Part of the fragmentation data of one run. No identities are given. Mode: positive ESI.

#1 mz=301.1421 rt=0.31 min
tall at m/z 301.142.
short at m/z 89.060	91.930	98.976	102.092	104.124	106.066	123.117	133.087	145.882	158.049.

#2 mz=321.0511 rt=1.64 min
tall at m/z 195.042.
medium at m/z 83.050	113.000	127.016	165.031	321.050.
short at m/z 59.061	71.050	183.042	196.046	229.003	261.029.

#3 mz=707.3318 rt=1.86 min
tall at m/z 403.187.
medium at m/z 373.140	388.164	492.213	524.240.
short at m/z 59.061	194.081	389.169	404.193	493.214	555.258	556.263	611.247.

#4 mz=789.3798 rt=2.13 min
tall at m/z 437.194.
medium at m/z 438.197.
short at m/z 184.074	375.178.

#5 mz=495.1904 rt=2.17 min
tall at m/z 83.050	195.042	495.192.
medium at m/z 113.000	181.026	189.032	313.120	439.129.
short at m/z 127.016	147.117	165.031	227.047	369.183	440.133.

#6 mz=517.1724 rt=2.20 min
tall at m/z 102.128	517.174.
short at m/z 60.082	103.132.

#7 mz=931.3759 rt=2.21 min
tall at m/z 517.174.
short at m/z 437.194	518.178.

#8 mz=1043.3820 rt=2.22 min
tall at m/z 517.174	549.200.
short at m/z 127.016	518.178	550.203.

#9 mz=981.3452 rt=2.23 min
tall at m/z 517.174.
medium at m/z 487.163	518.177.
short at m/z 488.167.

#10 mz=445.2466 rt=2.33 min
tall at m/z 59.061.
short at m/z 83.050	389.137.

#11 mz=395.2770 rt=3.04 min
tall at m/z 395.277.
medium at m/z 59.061.

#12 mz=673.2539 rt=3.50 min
tall at m/z 59.061.
short at m/z 91.928	157.077	198.992	331.085	561.157.

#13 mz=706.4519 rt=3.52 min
tall at m/z 259.170.
medium at m/z 203.107.
short at m/z 59.061	91.931	260.173.

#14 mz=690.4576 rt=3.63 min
tall at m/z 259.170.
medium at m/z 203.107.
short at m/z 260.173.

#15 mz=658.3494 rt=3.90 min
tall at m/z 89.060	315.128.
medium at m/z 91.930	133.086	641.321	658.349.
short at m/z 177.113	184.074	227.202	316.131	359.153	403.183	642.326.

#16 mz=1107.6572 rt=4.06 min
tall at m/z 104.108.
medium at m/z 459.249	485.266	1039.679	1040.664.
short at m/z 86.097	91.929	91.935	146.982	184.074	518.323	544.338	958.545.

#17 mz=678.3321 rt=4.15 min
tall at m/z 337.024	581.244	637.306.
medium at m/z 57.071	83.050	147.117	393.087	525.181	582.247	638.310.
short at m/z 227.047	239.047	469.118	526.184.

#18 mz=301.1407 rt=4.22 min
tall at m/z 301.143.
medium at m/z 106.066.
short at m/z 55.983	89.060	91.933	93.058	98.976	102.092	158.953	197.012	197.806	197.825	201.806	255.114.

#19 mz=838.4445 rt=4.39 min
tall at m/z 111.092	170.129.
short at m/z 70.066	171.132.

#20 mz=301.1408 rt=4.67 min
tall at m/z 301.143.
medium at m/z 106.066.
short at m/z 88.004	91.932	93.058	98.976	101.959	102.092	135.033	241.063.

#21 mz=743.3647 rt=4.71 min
tall at m/z 59.061.
short at m/z 91.929.

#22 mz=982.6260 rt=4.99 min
tall at m/z 259.170.
medium at m/z 104.108	203.107.
short at m/z 91.933	184.074	259.197	260.173	487.279	546.354.

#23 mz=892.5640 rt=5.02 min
tall at m/z 163.039	219.102	259.170.
medium at m/z 203.107.
short at m/z 91.928	91.935	104.108	184.074	219.176	220.105	260.174	892.556.

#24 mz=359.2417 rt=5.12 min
tall at m/z 359.241.
short at m/z 59.061	70.066	73.947	82.098	88.113	91.931	137.144	179.801	183.960	270.097	275.060	350.803.

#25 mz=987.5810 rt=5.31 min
tall at m/z 913.509.
medium at m/z 914.512	987.582.
short at m/z 184.074	219.174	873.440	874.448	875.459	885.514	886.518	912.504	931.520	969.568	970.580.

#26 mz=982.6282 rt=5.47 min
tall at m/z 259.170.
medium at m/z 203.107.
short at m/z 91.929	188.083	260.173.

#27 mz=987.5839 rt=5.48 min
tall at m/z 987.583.
medium at m/z 91.931	954.579.
short at m/z 71.979	91.936	184.074	223.755	276.055	355.401	364.156	629.629	733.426.

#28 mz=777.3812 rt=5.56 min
tall at m/z 88.113.
medium at m/z 59.061.
short at m/z 89.116.

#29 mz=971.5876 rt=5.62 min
tall at m/z 971.588.
short at m/z 91.930	107.948	107.957	184.074	219.175	259.170	301.178	369.204	385.199	443.242	529.278	693.400	719.418.

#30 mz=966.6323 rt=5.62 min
tall at m/z 259.170.
medium at m/z 203.107.
short at m/z 188.084	260.173.

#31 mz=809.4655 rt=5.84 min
tall at m/z 59.061.
medium at m/z 91.931	184.074	809.458.
short at m/z 114.946	116.144	367.853	523.133	529.951	650.351.

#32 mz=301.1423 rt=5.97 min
tall at m/z 301.142.
short at m/z 62.030	91.930	93.058	102.092	106.066	232.865.

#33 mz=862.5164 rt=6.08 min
tall at m/z 184.074.
medium at m/z 86.097.
short at m/z 91.930	125.000	862.508.

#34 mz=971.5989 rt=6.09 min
tall at m/z 184.074	897.514.
medium at m/z 86.097	898.518.
short at m/z 91.931	125.000	219.174	857.442	869.514.

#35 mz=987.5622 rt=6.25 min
tall at m/z 184.074	987.565.
medium at m/z 86.097	954.566.
short at m/z 91.930	125.000	382.770	403.227	446.545	489.351	700.026	739.544	833.809	955.558.

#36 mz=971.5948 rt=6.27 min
tall at m/z 184.074	971.584.
medium at m/z 86.097	938.588.
short at m/z 91.934	125.000	185.077	369.203.

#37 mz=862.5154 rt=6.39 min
tall at m/z 184.074.
medium at m/z 86.097.
short at m/z 125.000	862.510.

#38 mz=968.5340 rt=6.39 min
tall at m/z 184.074.
medium at m/z 86.097	259.170	968.532.
short at m/z 91.932	125.000	260.173.

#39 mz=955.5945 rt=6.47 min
tall at m/z 955.592.
medium at m/z 184.074.
short at m/z 86.097	91.930	104.108	125.001	219.174	301.178	369.203	443.239	473.255	677.406	678.403	703.422.

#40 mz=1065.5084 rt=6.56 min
tall at m/z 132.905.
medium at m/z 184.074.
short at m/z 86.097	91.931	1065.505.

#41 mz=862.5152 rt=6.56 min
tall at m/z 184.074.
medium at m/z 86.097.
short at m/z 125.000	185.077	862.515.

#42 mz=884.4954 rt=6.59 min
tall at m/z 86.097	184.074	629.476	884.494.
medium at m/z 146.982	630.476	825.410.
short at m/z 71.074	125.000	307.986	611.461	665.456	826.423	848.521.

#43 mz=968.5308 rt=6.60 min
tall at m/z 184.074.
medium at m/z 86.097	259.169.
short at m/z 125.000	185.077	260.173	968.531.

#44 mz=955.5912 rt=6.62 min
tall at m/z 955.592.
medium at m/z 184.074.
short at m/z 86.097	91.933	125.000	219.175	259.170	301.177	369.205	427.247	443.241	473.252	677.402	703.419.

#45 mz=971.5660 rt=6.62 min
tall at m/z 184.074	971.567.
medium at m/z 86.097.
short at m/z 125.000	185.078	897.514.

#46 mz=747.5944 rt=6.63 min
tall at m/z 747.594.
short at m/z 59.061	83.063	83.067	91.034	91.929	108.957	184.074	275.908	319.369	325.316	407.300	481.332.

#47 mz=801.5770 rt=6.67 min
tall at m/z 341.237.
medium at m/z 323.226	359.247	443.268.
short at m/z 324.229	342.240	360.251	397.263	415.274	444.272	755.572.

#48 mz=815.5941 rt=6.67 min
tall at m/z 341.237	457.285.
medium at m/z 323.225	359.248.
short at m/z 342.241	397.263	415.274	458.288.

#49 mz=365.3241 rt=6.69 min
tall at m/z 365.324.
short at m/z 63.042	81.053	91.930	99.063	291.286	324.124	347.315.

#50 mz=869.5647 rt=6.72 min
tall at m/z 341.237	511.256.
medium at m/z 323.226	359.247	397.263.
short at m/z 184.074	342.240	415.275	512.261.

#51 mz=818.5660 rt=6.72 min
tall at m/z 341.237	460.258.
medium at m/z 323.225	342.240	359.248.
short at m/z 131.002	149.012	193.997	324.229	343.242	360.250	397.263	458.289	461.263.

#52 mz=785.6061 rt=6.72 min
tall at m/z 161.030.
medium at m/z 184.074	361.281	399.296	427.297.
short at m/z 86.097	133.035	162.031	343.269	400.298	427.764	428.298	665.560	739.599.

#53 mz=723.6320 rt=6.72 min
tall at m/z 365.324.
medium at m/z 366.328.
short at m/z 99.064	364.324.

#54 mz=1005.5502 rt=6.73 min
tall at m/z 969.571.
medium at m/z 184.074	970.574.
short at m/z 86.097	341.236.

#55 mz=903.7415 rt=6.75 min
tall at m/z 184.074.
medium at m/z 86.097	125.000	341.237.
short at m/z 91.928	91.934	185.077.

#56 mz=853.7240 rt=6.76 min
tall at m/z 495.232.
medium at m/z 184.074	228.969	246.980	341.237	496.232.
short at m/z 86.097	91.928	131.002	149.012	323.226	342.240	359.247	378.287.

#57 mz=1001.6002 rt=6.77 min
tall at m/z 643.293.
medium at m/z 644.297.
short at m/z 259.169.

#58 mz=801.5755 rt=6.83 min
tall at m/z 341.237.
medium at m/z 323.226	359.247	443.269.
short at m/z 342.240	397.264	415.274	444.273	663.526	755.571.

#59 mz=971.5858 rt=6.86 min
tall at m/z 184.074	971.586.
medium at m/z 86.097	897.512.
short at m/z 125.000	219.174	301.178	369.204	858.441	898.514	938.589.

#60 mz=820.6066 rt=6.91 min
tall at m/z 184.074.
medium at m/z 86.097.
short at m/z 125.000	802.593.

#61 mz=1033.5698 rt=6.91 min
tall at m/z 184.074	413.267	643.295.
medium at m/z 86.097.
short at m/z 91.933	125.000	643.196	644.294	948.674.

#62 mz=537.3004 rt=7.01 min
tall at m/z 59.061	537.299.
medium at m/z 501.322.
short at m/z 465.346	502.327.

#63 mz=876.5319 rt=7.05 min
tall at m/z 184.074.
medium at m/z 86.097.
short at m/z 125.000	876.520.

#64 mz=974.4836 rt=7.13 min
tall at m/z 184.074.
medium at m/z 86.097	974.484.
short at m/z 91.930	125.000	185.077.

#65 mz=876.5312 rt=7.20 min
tall at m/z 184.074.
medium at m/z 86.097.
short at m/z 91.933	125.000	876.526.

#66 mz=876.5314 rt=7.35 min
tall at m/z 184.074.
medium at m/z 86.097.
short at m/z 125.000	876.526.

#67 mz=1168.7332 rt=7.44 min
tall at m/z 259.170.
medium at m/z 203.107.
short at m/z 91.931	163.039	188.084	219.102	219.175	260.172	815.399.

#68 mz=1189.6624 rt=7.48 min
tall at m/z 1189.663.
medium at m/z 91.931.
short at m/z 137.146	211.089	395.246	612.346	664.791	1091.537.

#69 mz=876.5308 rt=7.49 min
tall at m/z 184.074.
medium at m/z 86.097.
short at m/z 125.000	876.529.

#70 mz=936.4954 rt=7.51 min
tall at m/z 184.074.
medium at m/z 86.097	936.495.
short at m/z 91.933	125.000.

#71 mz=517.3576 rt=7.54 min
tall at m/z 59.061.
short at m/z 91.933	140.107	251.198	363.324	405.320.

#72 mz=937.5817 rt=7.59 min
tall at m/z 184.074.
medium at m/z 86.097	91.929	937.586.
short at m/z 91.935	125.000	219.175	259.170.

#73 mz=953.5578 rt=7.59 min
tall at m/z 184.074	953.548.
medium at m/z 86.097.
short at m/z 91.928	91.934	125.000	185.078.

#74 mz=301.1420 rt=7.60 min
tall at m/z 301.142.
short at m/z 91.933	102.092	106.066	204.990	246.965	277.167	280.259.

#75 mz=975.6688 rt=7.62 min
tall at m/z 184.074.
medium at m/z 86.097.
short at m/z 91.929	125.000	185.078	835.853.

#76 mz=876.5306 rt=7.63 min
tall at m/z 184.074.
medium at m/z 86.097.
short at m/z 125.000	876.530.

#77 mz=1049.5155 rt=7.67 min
tall at m/z 132.905.
medium at m/z 184.074.
short at m/z 86.097	125.001	1049.514.

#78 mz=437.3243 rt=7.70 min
tall at m/z 102.128	437.324.
short at m/z 91.927	91.934.

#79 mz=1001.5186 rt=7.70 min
tall at m/z 84.912	184.074.
medium at m/z 86.097	1001.516.
short at m/z 91.929	125.000.

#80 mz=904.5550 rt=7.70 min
tall at m/z 184.074.
medium at m/z 86.097.
short at m/z 125.000	185.078	904.563.

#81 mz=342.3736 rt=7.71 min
tall at m/z 301.142.
medium at m/z 302.146	342.373.
short at m/z 58.066.

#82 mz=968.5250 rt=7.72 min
tall at m/z 184.074.
medium at m/z 86.097.
short at m/z 91.930	125.000	259.170.

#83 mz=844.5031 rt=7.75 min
tall at m/z 184.074.
medium at m/z 86.097	91.932.
short at m/z 59.061	125.000	844.504.

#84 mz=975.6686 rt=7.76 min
tall at m/z 184.074.
medium at m/z 86.097	91.930.
short at m/z 125.000	474.259.

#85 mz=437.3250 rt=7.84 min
tall at m/z 102.128	437.324.
short at m/z 59.061	88.113	91.933.

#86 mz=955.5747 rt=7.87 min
tall at m/z 184.074	955.580.
medium at m/z 86.097	91.931	125.000.
short at m/z 87.100	185.077	206.992	386.781	531.131	586.006	592.303	666.160	934.131.

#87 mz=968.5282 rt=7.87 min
tall at m/z 184.074.
medium at m/z 86.097	91.931.
short at m/z 125.000	968.524.

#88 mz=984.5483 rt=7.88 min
tall at m/z 184.074.
medium at m/z 86.097	125.000	984.554.
short at m/z 185.077	259.170.

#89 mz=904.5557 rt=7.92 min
tall at m/z 184.074.
medium at m/z 86.097.
short at m/z 91.928	125.000	904.545.

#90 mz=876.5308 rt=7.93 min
tall at m/z 184.074.
medium at m/z 86.097.
short at m/z 125.000	876.528.

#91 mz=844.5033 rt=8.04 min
tall at m/z 184.074.
medium at m/z 86.097.
short at m/z 91.933	125.000	749.966	844.500.

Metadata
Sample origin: Homo sapiens
Mass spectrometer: Q-Exactive
Study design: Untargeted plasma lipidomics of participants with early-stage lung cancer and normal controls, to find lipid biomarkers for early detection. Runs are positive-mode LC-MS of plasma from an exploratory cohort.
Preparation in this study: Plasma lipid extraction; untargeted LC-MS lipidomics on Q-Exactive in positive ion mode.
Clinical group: normal control
Material: plasma
Method: positive mode LC-MS, Q-Exactive
Data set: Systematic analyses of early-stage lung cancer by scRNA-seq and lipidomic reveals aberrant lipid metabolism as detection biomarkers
